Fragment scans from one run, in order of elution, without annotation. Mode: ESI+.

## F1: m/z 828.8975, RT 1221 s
762.5729 [49] | 490.9099 [39] | 488.9166 [83] | 430.9525 [135] | 422.9248 [120] | 420.9276 [294] | 362.9608 [210] | 354.9192 [108] | 352.9258 [162] | 294.9638 [108] | 284.9384 [76] | 271.0044 [39] | 226.9719 [999] | 218.9447 [70] | 216.9411 [394] | 200.9737 [41] | 158.9811 [201] | 147.0336 [39]

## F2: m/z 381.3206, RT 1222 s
381.3217 [999] | 337.2571 [118] | 336.2580 [516] | 292.1955 [81] | 291.1960 [515] | 280.1914 [59] | 265.1775 [56] | 263.1661 [108] | 236.1505 [98] | 234.1327 [90] | 225.1837 [104] | 208.1085 [63] | 180.1156 [62] | 178.1500 [66] | 176.0826 [78] | 166.1030 [88] | 126.1022 [66] | 112.0796 [56]

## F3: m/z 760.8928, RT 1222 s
673.5633 [50] | 498.9478 [42] | 430.9580 [78] | 420.9202 [110] | 412.8815 [37] | 372.1981 [36] | 362.9626 [55] | 354.9362 [39] | 352.9236 [166] | 294.9621 [77] | 284.9290 [47] | 226.9745 [999] | 218.9382 [101] | 216.9417 [262] | 184.0911 [38] | 158.9758 [63] | 140.0804 [53] | 133.0015 [37]

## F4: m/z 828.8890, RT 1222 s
826.6475 [78] | 498.9454 [83] | 488.9166 [105] | 434.9585 [84] | 430.9511 [75] | 422.9275 [153] | 420.9290 [341] | 362.9573 [231] | 355.1034 [206] | 354.9239 [144] | 353.0776 [76] | 352.9296 [351] | 313.1360 [65] | 284.9377 [162] | 226.9724 [999] | 218.9379 [126] | 216.9431 [501] | 158.9769 [275]

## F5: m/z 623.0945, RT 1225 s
623.0925 [999] | 558.0656 [263] | 541.0568 [78] | 540.0588 [712] | 540.0090 [92] | 478.0409 [240] | 476.0400 [160] | 456.0358 [155] | 416.0155 [100] | 414.0109 [101] | 394.0066 [171] | 331.9865 [112] | 329.9880 [92] | 291.9627 [65] | 289.9742 [86] | 287.9728 [68] | 226.9762 [172] | 216.9449 [233]

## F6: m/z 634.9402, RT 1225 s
633.2106 [151] | 561.1570 [42] | 461.2990 [46] | 377.3388 [41] | 362.9661 [104] | 356.1053 [52] | 324.1887 [44] | 310.3464 [45] | 281.1238 [43] | 252.9001 [42] | 244.9945 [44] | 235.1546 [42] | 227.9764 [43] | 226.9739 [999] | 158.9807 [244] | 156.0540 [42] | 103.0277 [73] | 96.0882 [67]

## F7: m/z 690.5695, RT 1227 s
645.8676 [53] | 552.5537 [96] | 551.5538 [369] | 550.5464 [362] | 549.5404 [999] | 548.5288 [84] | 547.5248 [330] | 361.0422 [75] | 311.2819 [95] | 280.2834 [85] | 240.2669 [79] | 237.2413 [258] | 226.9702 [171] | 216.9382 [81] | 165.1901 [75] | 158.9769 [88] | 123.1252 [75] | 95.0919 [72]

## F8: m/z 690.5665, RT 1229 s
552.5566 [118] | 551.5485 [380] | 550.5438 [348] | 549.5384 [999] | 548.5248 [149] | 547.5262 [234] | 455.3369 [48] | 313.3049 [60] | 311.2842 [62] | 282.3083 [64] | 280.2876 [70] | 239.2560 [180] | 219.2323 [129] | 198.0753 [46] | 165.1740 [51] | 151.1635 [54] | 135.1302 [89] | 111.1242 [47]

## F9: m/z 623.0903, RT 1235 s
623.0905 [999] | 558.0670 [255] | 541.0571 [97] | 540.0559 [862] | 478.0335 [321] | 476.0400 [149] | 458.0258 [61] | 456.0296 [197] | 416.0096 [123] | 414.0182 [142] | 394.0082 [227] | 353.9903 [52] | 351.9993 [99] | 331.9835 [118] | 311.9772 [49] | 291.9649 [56] | 290.9519 [51] | 126.0024 [55]

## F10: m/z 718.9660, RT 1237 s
718.9694 [999] | 713.6106 [89] | 710.4738 [125] | 661.9355 [89] | 638.1904 [90] | 622.0900 [148] | 600.5409 [88] | 593.8925 [140] | 577.5590 [118] | 575.5618 [126] | 532.4581 [95] | 528.0454 [89] | 524.0153 [97] | 508.6839 [129] | 428.7759 [90] | 220.9739 [97] | 205.1357 [211] | 184.1835 [110]

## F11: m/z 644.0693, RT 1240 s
644.0683 [999] | 622.0812 [146] | 602.6472 [81] | 583.5179 [89] | 566.8214 [103] | 544.9809 [87] | 543.8092 [86] | 520.1796 [83] | 484.1013 [83] | 474.6606 [82] | 465.8067 [81] | 442.1838 [111] | 378.0846 [82] | 353.2542 [78] | 326.0292 [87] | 166.1159 [78] | 152.0724 [104] | 127.0903 [86]

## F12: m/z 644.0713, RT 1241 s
644.0713 [999] | 641.6727 [58] | 602.0688 [93] | 582.0659 [76] | 553.2201 [65] | 535.2751 [82] | 533.1728 [67] | 527.2327 [57] | 506.7093 [77] | 462.9196 [61] | 462.3330 [75] | 450.3106 [61] | 359.1036 [63] | 342.8220 [55] | 250.9566 [87] | 204.9841 [66] | 152.0744 [56] | 97.0362 [55]

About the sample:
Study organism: Colostethus panamansis
Mass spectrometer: maXis
This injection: setting: ventral skin; extract: ethyl acetate; medium: R2A broth
Data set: 3D molecular cartography of the Panamanian rocket frog Colostethus panamansis (Dendrobatidae)
Accession: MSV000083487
